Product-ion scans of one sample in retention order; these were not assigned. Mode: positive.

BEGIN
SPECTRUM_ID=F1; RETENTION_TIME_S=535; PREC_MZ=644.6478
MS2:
341.3058	16
342.3091	27
343.3122	19
607.5672	9
608.5688	8
609.5694	100
627.5805	5
END

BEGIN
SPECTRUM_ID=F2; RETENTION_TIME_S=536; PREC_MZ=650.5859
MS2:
252.2690	6
264.2695	55
282.2799	10
368.3890	2
602.6214	4
614.6236	16
632.6326	100
END

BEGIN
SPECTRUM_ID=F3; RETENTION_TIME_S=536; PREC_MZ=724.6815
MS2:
83.0874	3
100.1131	36
323.2256	10
324.2306	10
341.2384	3
342.2399	2
342.3015	1
380.2516	1
608.5101	1
663.5138	3
664.5247	26
682.5503	1
707.5140	1
724.6781	100
END

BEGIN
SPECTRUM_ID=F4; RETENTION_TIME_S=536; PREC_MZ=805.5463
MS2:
181.0681	4
184.0715	22
185.0753	5
341.3122	4
342.3069	4
359.3120	4
360.3156	4
405.2329	15
428.2485	6
429.2567	9
430.2487	11
608.5822	3
745.5206	100
788.5613	3
END

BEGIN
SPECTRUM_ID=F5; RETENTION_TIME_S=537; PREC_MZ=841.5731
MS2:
184.0723	4
217.0185	52
647.5548	100
841.5818	83
END

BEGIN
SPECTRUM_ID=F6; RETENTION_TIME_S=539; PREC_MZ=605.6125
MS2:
59.0623	2
217.0183	100
218.0236	9
264.2679	3
265.2722	9
279.1072	5
411.0474	71
412.0493	25
454.4426	5
605.6081	33
END

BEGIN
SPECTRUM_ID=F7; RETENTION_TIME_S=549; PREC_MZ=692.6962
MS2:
59.0632	12
264.2728	2
266.2820	1
278.2844	2
279.2840	1
313.2717	1
369.3478	2
370.3539	1
393.3667	1
577.5222	2
616.6500	1
619.5051	1
619.5286	1
632.5981	1
634.6469	2
634.6711	1
657.3517	1
657.5883	3
674.6592	4
675.4963	2
675.5773	1
692.7010	100
END

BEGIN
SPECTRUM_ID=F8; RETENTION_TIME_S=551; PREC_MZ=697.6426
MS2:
59.0624	20
339.2884	1
340.2931	2
341.3101	1
342.3000	2
369.3446	1
369.3626	1
370.3537	3
382.3268	1
397.3391	1
580.5443	1
582.5247	1
582.5444	6
652.6458	1
662.6052	2
674.6289	1
679.6754	7
679.7106	1
680.4115	3
680.4535	1
680.5831	2
697.6378	100
END

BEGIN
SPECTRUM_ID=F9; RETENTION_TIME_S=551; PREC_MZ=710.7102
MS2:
59.0631	12
183.1731	2
411.3453	16
437.3591	2
439.3777	32
465.3907	9
467.4114	5
493.4252	65
521.4563	23
549.4857	2
652.6660	3
710.7107	100
END

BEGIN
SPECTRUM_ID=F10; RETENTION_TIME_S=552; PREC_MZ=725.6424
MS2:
59.0626	14
100.1132	4
101.1194	1
323.2227	1
324.2308	1
646.6500	1
664.5383	1
665.5264	3
666.4863	2
725.6379	100
END

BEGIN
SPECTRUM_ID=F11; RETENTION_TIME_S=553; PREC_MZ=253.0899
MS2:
59.0630	39
88.9379	2
114.9520	3
116.9682	71
134.9780	5
152.9888	3
195.0360	100
253.0892	13
END

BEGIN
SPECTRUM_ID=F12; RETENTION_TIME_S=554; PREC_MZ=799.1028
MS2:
217.0178	60
393.0327	3
411.0462	100
587.0648	4
605.0740	35
780.7227	3
799.1013	18
END

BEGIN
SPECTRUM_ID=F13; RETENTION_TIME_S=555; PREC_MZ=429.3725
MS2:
116.9698	2
149.0989	2
163.1123	3
165.0905	19
177.0881	3
191.1076	4
195.0357	8
205.1231	5
219.1370	2
247.1703	2
261.1809	1
268.9496	3
310.9957	2
329.0110	2
353.0343	2
371.0545	18
373.3097	2
383.3294	5
387.3453	2
401.3469	1
414.3508	2
429.3696	100
END

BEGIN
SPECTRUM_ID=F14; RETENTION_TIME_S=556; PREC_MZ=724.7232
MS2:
59.0628	39
100.1136	38
215.1835	3
323.2233	15
324.2358	8
361.2698	5
507.4500	7
577.5117	11
583.5169	2
648.6642	11
663.5352	5
664.4881	3
664.5317	30
664.5540	6
664.6464	11
665.6418	13
666.6764	6
680.6328	3
707.4637	4
707.6383	5
722.3315	11
724.7253	100
END

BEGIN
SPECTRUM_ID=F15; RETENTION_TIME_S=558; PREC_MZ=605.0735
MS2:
217.0182	100
217.1035	5
411.0450	85
587.0811	2
605.0746	14
END

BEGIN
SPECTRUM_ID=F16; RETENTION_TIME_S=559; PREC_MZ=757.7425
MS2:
55.0583	1
83.0875	2
100.1129	32
184.0733	1
337.2392	9
338.2460	6
355.2470	2
356.2467	1
397.2964	1
398.3075	1
417.3158	1
675.5875	29
696.5742	1
697.5842	28
698.5646	1
755.1866	1
757.7418	100
END

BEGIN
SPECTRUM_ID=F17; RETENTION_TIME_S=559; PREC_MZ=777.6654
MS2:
59.0625	11
184.0707	1
195.0443	1
292.2990	1
356.0642	1
369.3472	1
432.3539	1
641.6279	1
660.6583	11
676.5659	1
678.6453	1
681.6193	1
692.5678	1
717.5828	3
777.6689	100
END

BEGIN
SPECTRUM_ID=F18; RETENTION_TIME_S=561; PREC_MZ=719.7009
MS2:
59.0622	16
60.0653	4
62.0622	3
184.0825	1
281.2842	2
640.6289	18
641.6161	1
641.6395	11
642.6447	1
642.6644	2
658.6212	1
659.6883	1
684.6403	4
719.6945	100
END

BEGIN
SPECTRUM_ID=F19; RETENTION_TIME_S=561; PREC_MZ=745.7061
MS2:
59.0630	1
70.0666	1
88.0770	27
88.1048	1
124.9996	1
184.0717	4
184.0869	1
195.0385	1
551.3541	1
604.5433	1
604.5762	2
663.5010	2
663.5315	2
663.5618	2
676.5952	1
680.6228	1
685.4197	3
685.6137	2
727.5995	3
745.7104	100
END

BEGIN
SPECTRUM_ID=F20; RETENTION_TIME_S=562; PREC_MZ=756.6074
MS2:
100.1132	1
184.0738	2
337.2407	17
355.2534	3
360.3499	1
397.2946	3
636.5467	1
696.5821	34
714.6067	1
756.6052	100
END

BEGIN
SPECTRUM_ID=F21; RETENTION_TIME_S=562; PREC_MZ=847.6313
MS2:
116.9686	5
195.0359	100
680.6174	4
830.6874	2
847.6290	35
END

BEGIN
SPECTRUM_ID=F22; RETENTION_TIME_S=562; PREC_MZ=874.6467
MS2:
217.0181	44
680.6189	100
814.5324	2
874.6467	95
END

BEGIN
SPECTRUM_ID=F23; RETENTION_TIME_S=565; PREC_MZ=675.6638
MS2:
360.3527	20
640.6271	100
658.6388	2
675.6645	6
END

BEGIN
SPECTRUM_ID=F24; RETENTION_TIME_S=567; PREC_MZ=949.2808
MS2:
59.0626	6
949.2800	100
END

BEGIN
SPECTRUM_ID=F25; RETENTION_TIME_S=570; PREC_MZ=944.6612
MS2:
267.2683	3
341.3048	22
359.3148	44
389.1425	4
427.2526	6
471.2195	12
483.3860	26
553.3030	19
569.3321	100
571.3169	3
597.4319	9
625.4681	13
884.5451	2
909.6309	8
927.6360	17
944.6616	35
END

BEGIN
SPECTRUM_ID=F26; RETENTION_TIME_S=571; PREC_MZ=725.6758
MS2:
59.0625	15
100.1117	1
335.1413	1
452.3811	2
469.3590	1
542.4988	2
550.5082	1
665.5189	1
666.4723	3
666.5161	1
687.5430	1
690.6292	1
707.6789	1
707.7121	1
707.7358	1
725.6665	100
END

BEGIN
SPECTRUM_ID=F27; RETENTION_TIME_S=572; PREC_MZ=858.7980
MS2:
59.0633	3
184.0735	10
195.0359	5
313.2739	2
547.4691	100
549.4874	77
573.4839	3
575.4997	16
585.4517	3
613.4743	3
775.5405	3
793.5483	3
841.6899	32
END

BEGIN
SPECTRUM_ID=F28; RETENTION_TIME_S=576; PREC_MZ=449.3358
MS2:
59.0632	100
107.9681	6
116.9719	2
195.0312	14
195.0364	4
255.0971	7
255.1935	9
414.2947	3
431.3832	6
432.2821	9
449.3372	94
END

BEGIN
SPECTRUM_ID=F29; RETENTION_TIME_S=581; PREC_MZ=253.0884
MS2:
59.0638	41
88.9381	2
114.9536	3
116.9690	66
134.9791	6
152.9907	3
195.0372	100
END

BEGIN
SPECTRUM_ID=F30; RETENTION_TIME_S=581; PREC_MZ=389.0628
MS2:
116.9685	28
134.9786	4
152.9887	2
195.0359	100
371.0538	20
389.0640	6
END

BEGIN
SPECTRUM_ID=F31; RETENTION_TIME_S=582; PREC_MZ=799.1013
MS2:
217.0179	63
393.0372	4
411.0455	100
587.0613	6
605.0752	26
799.0987	12
END

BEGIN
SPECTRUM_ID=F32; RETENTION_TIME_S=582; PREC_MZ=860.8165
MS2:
547.4730	3
549.4881	100
573.4850	3
575.5054	8
587.4675	3
601.5150	3
843.7061	18
END

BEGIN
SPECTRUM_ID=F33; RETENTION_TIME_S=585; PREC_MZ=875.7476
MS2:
59.0626	23
116.9704	11
184.0732	11
195.0371	100
520.5023	6
547.4775	17
571.4603	12
573.4778	9
575.4965	13
576.5040	7
577.5185	13
602.5156	14
604.5633	7
705.6375	7
816.5996	7
817.6820	7
857.7820	13
858.6776	5
858.7102	16
858.7566	5
866.6963	5
873.6573	5
END

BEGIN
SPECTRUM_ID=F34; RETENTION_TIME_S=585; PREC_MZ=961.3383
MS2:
59.0606	32
597.4587	4
649.5210	44
650.4893	4
650.5278	17
821.6751	5
837.6962	15
961.3370	100
END

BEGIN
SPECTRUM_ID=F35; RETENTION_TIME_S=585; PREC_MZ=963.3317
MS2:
59.0649	44
59.0729	13
388.7086	44
652.5174	100
756.5441	31
769.5909	16
781.5532	62
END

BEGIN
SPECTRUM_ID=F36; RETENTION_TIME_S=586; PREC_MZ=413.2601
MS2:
59.0631	4
116.9632	3
148.8903	13
177.1366	6
195.0346	10
195.0436	13
217.0156	9
232.9311	2
232.9817	93
250.9926	19
262.9773	15
290.9496	3
293.0044	100
301.1411	32
311.0088	40
319.1972	8
353.0122	9
353.0347	14
353.0712	17
END

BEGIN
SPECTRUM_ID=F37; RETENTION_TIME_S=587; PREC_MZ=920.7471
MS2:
122.0830	2
262.2313	2
501.3901	1
573.4896	2
575.5089	3
599.5025	3
601.5207	6
603.5381	11
604.5302	3
605.5354	3
605.5632	2
620.5375	6
621.5355	11
625.5054	6
648.5007	1
835.6631	3
860.5939	2
885.7507	3
885.7955	8
903.7197	5
903.7759	4
920.7582	100
END

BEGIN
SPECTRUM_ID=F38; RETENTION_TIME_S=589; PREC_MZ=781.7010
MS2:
59.0631	16
598.4958	1
722.4820	1
746.6179	1
781.7008	100
END

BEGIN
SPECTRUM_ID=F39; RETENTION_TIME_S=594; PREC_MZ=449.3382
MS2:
59.0629	100
195.0263	11
195.0395	7
196.0358	7
197.0424	5
237.0837	4
253.0815	6
253.0994	2
255.0953	9
344.9961	2
388.9826	15
449.3372	60
END

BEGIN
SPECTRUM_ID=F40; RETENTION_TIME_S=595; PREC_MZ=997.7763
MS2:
195.0359	31
196.0389	6
429.3711	100
430.3827	3
445.3669	11
503.4213	2
824.6682	3
END

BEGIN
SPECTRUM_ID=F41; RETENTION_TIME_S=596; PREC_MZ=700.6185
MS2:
135.1215	6
195.0364	10
213.1629	21
255.2134	8
285.2622	6
287.2843	3
342.3081	9
367.3386	100
385.3520	33
403.3636	27
427.4048	5
551.4937	6
580.5180	9
580.5494	15
602.4937	9
602.5138	51
607.5473	15
664.6186	9
665.6177	38
665.6523	9
683.6340	35
700.6210	86
END

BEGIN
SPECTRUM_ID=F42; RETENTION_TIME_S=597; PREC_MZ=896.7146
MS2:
261.2215	3
337.2715	5
338.2791	4
339.2861	3
573.4846	8
574.4880	17
575.4897	15
577.5182	4
595.4678	5
596.4725	10
597.4811	32
598.4880	59
599.4932	89
600.5045	55
601.5056	64
602.5218	11
603.5237	12
624.5037	5
625.5083	10
861.7178	10
879.7283	100
893.8871	4
END

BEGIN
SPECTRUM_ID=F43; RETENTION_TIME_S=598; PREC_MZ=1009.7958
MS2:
59.0639	4
731.6426	1
798.6577	1
815.6506	2
815.7034	7
823.6672	9
824.7085	1
849.6895	2
850.6916	1
851.6946	2
873.6660	1
905.6262	2
905.6666	1
924.6968	12
924.7397	6
949.6609	3
949.7136	9
950.6735	1
950.6953	1
950.7431	2
951.7203	2
1009.7828	100
END

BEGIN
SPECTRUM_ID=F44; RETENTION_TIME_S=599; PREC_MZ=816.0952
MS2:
184.0749	100
185.0756	3
250.2500	4
261.2240	3
495.4480	18
507.4421	18
509.4804	11
516.4954	9
516.5193	19
518.5164	4
518.5325	5
521.4479	14
534.5251	13
543.4377	4
549.5000	9
577.5121	51
622.0187	4
731.6583	30
758.5637	49
798.7596	11
END

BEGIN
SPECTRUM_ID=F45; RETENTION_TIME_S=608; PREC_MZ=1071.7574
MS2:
195.0352	30
217.0142	3
221.0841	3
222.0847	2
283.0507	2
825.6710	4
825.7063	5
875.7313	4
876.7051	14
876.7479	4
877.7190	100
901.7267	15
925.7185	5
926.7321	5
1035.6506	2
1071.7444	64
END

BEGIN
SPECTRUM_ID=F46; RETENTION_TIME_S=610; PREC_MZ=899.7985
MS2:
59.0631	15
340.2919	4
574.4875	5
575.4921	6
576.5004	10
577.5076	12
578.5134	6
597.4936	5
598.4860	17
599.4941	43
600.4998	64
601.5089	74
602.5153	85
603.5239	42
604.5300	36
605.5411	4
625.5056	6
626.5165	7
627.5244	5
628.5308	5
864.7499	12
882.7518	100
END

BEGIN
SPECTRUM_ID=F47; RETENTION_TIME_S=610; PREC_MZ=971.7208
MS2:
116.9687	4
195.0362	100
623.5090	7
624.5012	7
625.5129	9
626.5203	17
648.5002	3
649.5106	7
650.5231	12
671.5092	4
672.4997	3
774.5333	3
846.5338	4
851.7131	3
864.5562	2
876.5914	3
889.7110	2
889.7610	2
954.6868	2
954.7535	9
968.6682	3
971.7153	42
END

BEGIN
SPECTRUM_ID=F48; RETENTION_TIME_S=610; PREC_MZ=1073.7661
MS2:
116.9674	4
195.0364	100
879.6947	2
879.7216	3
1073.7722	99
END

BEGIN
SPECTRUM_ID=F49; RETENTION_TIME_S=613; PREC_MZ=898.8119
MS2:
287.2372	8
288.2404	7
313.2739	6
575.5024	38
576.5058	99
577.5094	100
578.5208	14
579.5251	13
598.4875	16
599.4967	31
600.5055	33
601.5106	44
602.5211	14
603.5267	17
623.5020	7
624.5043	28
625.5094	38
626.5206	6
627.5230	9
863.7384	8
881.7483	79
895.8871	6
END

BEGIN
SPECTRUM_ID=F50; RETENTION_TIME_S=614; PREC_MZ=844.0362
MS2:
203.1769	24
509.4535	37
521.4650	25
523.4720	39
535.4678	35
535.4864	57
537.4782	20
545.4388	20
546.5469	20
547.4617	18
547.4903	23
549.4941	100
563.4882	23
563.5156	15
573.4879	46
577.5106	68
577.5272	26
599.5013	52
601.4908	16
603.5312	16
786.5933	78
827.7114	25
END

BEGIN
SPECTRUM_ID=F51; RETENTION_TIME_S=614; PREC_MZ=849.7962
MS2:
547.4683	6
548.4751	27
549.4786	59
550.4859	87
551.4917	100
552.4962	74
553.5086	4
554.5088	3
573.4868	7
574.4888	40
575.4932	85
576.4984	99
577.5077	76
578.5117	66
579.5281	4
580.5240	4
601.5189	3
602.5208	16
603.5227	40
604.5266	42
814.7213	7
832.7346	31
END

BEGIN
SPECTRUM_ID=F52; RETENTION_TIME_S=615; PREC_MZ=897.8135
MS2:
203.1792	6
269.2256	6
287.2377	9
313.2736	9
337.2743	6
549.4860	6
550.4888	10
575.5020	61
576.5059	100
577.5180	21
578.5207	36
597.4865	9
598.4905	19
599.5027	17
600.5056	34
601.5157	5
602.5200	9
623.5011	18
624.5061	42
626.5208	9
862.7313	6
880.7451	53
END

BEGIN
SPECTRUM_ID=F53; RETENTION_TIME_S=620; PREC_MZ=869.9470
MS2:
250.2561	14
535.4603	18
535.4831	12
537.4869	38
547.4638	16
549.4762	28
550.4931	19
561.4814	39
561.5074	17
563.4989	35
572.5761	100
573.4850	17
575.4983	32
577.5257	15
598.4891	13
599.5007	55
811.6047	55
811.6944	13
834.7697	15
852.6974	14
852.7336	15
852.7997	17
END

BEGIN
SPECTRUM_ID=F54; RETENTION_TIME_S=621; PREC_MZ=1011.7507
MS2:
116.9691	3
131.0818	1
195.0360	60
817.6453	2
823.7375	1
827.7158	3
829.7041	1
853.7163	10
877.7006	1
877.7369	4
894.8909	1
904.7582	5
912.8538	2
929.7498	47
953.7453	4
953.7845	2
956.6915	1
967.7296	1
1011.7449	100
END

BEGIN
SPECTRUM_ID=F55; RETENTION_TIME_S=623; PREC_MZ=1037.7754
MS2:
116.9678	5
134.9792	2
195.0360	100
827.7210	4
843.6831	3
848.7673	3
849.7679	3
853.7116	6
853.7577	2
854.7422	8
855.7302	8
875.8029	3
879.7018	5
879.7398	17
930.7766	2
955.7392	2
955.7626	6
END

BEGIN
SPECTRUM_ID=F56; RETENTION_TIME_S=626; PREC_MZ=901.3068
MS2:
578.5208	4
579.5223	4
601.5173	100
602.5215	50
603.5325	47
604.5353	24
883.7598	11
884.7750	7
END

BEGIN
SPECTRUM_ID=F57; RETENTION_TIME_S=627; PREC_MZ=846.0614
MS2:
215.1782	10
311.2540	9
369.3289	20
369.3557	57
369.3742	18
524.4776	30
546.5442	8
546.5641	12
547.4688	71
548.4800	8
548.5594	8
549.4848	100
573.4632	8
573.4905	70
574.4766	8
574.5933	4
575.5056	83
577.5268	4
601.4817	13
601.5185	40
787.6120	15
828.7970	20
END

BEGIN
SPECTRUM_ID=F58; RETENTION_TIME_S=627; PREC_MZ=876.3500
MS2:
263.2380	3
264.2414	2
265.2529	3
575.5029	49
576.5057	97
577.5130	73
578.5207	82
579.5251	32
601.5182	43
602.5214	100
603.5258	46
604.5371	13
605.5399	5
840.7485	2
858.7591	11
859.7632	10
END

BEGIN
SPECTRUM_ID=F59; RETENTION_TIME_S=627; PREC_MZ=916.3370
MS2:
59.0638	5
610.8721	12
611.8770	93
612.8842	86
613.8901	42
614.8925	5
916.3349	100
END

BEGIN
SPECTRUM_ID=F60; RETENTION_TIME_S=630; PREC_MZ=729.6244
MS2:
59.0631	25
59.8886	1
184.0744	7
664.4269	1
729.6181	100
END

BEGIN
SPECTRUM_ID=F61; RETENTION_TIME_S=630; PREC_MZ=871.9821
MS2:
252.2707	10
261.2243	9
263.2354	14
550.4943	7
572.5741	64
573.4913	39
574.4827	29
574.5911	48
575.5008	100
576.5082	19
577.4984	7
597.4959	13
598.4926	14
599.5037	64
600.5065	19
600.5912	7
601.5173	22
813.6036	9
854.7266	19
854.8237	17
855.7354	29
868.9287	8
END

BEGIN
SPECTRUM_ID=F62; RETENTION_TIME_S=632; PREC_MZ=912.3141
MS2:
264.2681	1
589.5193	1
591.5321	4
606.8437	2
607.8502	23
608.8588	27
609.8638	24
610.8696	17
611.8761	12
612.8826	7
613.5144	1
613.8871	3
614.6179	2
625.5136	1
894.8577	8
895.7701	1
912.3103	100
END

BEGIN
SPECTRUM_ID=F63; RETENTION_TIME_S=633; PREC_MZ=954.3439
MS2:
59.0628	7
579.5294	2
600.5068	1
604.5280	2
605.5363	2
607.5644	2
626.5033	1
628.5297	2
631.5382	1
653.5656	4
654.5494	5
655.5427	2
655.5666	2
656.5661	4
760.5830	5
918.8442	2
919.8330	2
936.7679	1
936.7994	3
936.8441	2
937.8004	3
954.3460	100
END

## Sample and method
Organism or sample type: Homo sapiens
Study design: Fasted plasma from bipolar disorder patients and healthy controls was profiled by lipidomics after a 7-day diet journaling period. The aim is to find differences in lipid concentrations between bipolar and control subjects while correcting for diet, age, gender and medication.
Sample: clinical group: bipolar disorder (type I); material: fasted plasma; method: positive mode QTOF
Dataset: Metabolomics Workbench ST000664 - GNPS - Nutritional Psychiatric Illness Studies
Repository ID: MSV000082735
